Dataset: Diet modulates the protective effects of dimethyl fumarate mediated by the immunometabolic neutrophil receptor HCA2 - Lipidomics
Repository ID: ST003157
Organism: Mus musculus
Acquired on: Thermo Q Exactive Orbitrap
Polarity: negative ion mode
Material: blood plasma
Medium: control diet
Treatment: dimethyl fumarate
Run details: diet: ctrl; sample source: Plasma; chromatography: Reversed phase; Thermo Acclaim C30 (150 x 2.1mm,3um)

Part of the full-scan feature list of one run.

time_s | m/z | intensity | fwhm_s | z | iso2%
772 | 1027.5474 | 1.1e5 | 37 | - | -
772 | 2312.4658 | 7.5e4 | 13 | - | -
775 | 808.4449 | 5.6e5 | 16 | - | -
775 | 361.1638 | 5.3e5 | 66 | 1 | -
775 | 1594.1987 | 5.1e5 | 16 | 1 | 55
775 | 888.5353 | 4.2e5 | 16 | 1 | -
775 | 1540.1673 | 3.8e5 | 13 | 1 | -
775 | 964.6798 | 3.1e5 | 13 | - | -
775 | 746.5173 | 3.0e5 | 13 | 1 | -
775 | 1515.1568 | 2.6e5 | 13 | - | -
775 | 1608.1515 | 2.3e5 | 9 | - | -
775 | 1591.2391 | 1.8e5 | 16 | 1 | -
775 | 1486.9010 | 1.6e5 | 12 | - | -
775 | 1685.2405 | 1.5e5 | 19 | 1 | -
775 | 1754.2325 | 1.3e5 | 16 | - | -
775 | 832.7157 | 1.3e5 | 19 | - | -
775 | 1565.2279 | 1.1e5 | 16 | - | -
775 | 962.5683 | 1.1e5 | 19 | - | -
775 | 1604.2198 | 8.7e4 | 13 | 1 | -
775 | 1727.2176 | 7.7e4 | 22 | 1 | -
775 | 2541.8258 | 7.7e4 | 12 | - | -
775 | 1012.6114 | 7.5e4 | 23 | - | -
775 | 2096.1196 | 5.9e4 | 19 | - | -
778 | 1756.1894 | 6.1e5 | 20 | 1 | 60
778 | 847.6261 | 4.0e5 | 20 | 1 | -
778 | 876.6341 | 3.0e5 | 20 | 1 | -
778 | 2431.8675 | 2.9e5 | 13 | - | -
778 | 1617.2522 | 2.8e5 | 16 | 1 | -
778 | 849.5946 | 2.7e5 | 23 | 1 | -
778 | 2498.8445 | 2.3e5 | 13 | 1 | -
778 | 768.5570 | 2.3e5 | 16 | - | -
778 | 890.5691 | 2.2e5 | 26 | 1 | 41
778 | 978.5416 | 2.1e5 | 20 | - | -
778 | 1001.5917 | 1.6e5 | 23 | - | -
778 | 2544.7892 | 1.5e5 | 12 | - | -
778 | 1046.5263 | 1.5e5 | 26 | 1 | -
778 | 773.5336 | 1.5e5 | 12 | - | -
778 | 1633.2251 | 1.4e5 | 23 | 1 | -
778 | 1251.7932 | 1.3e5 | 13 | 1 | -
778 | 438.0986 | 1.3e5 | 26 | - | -
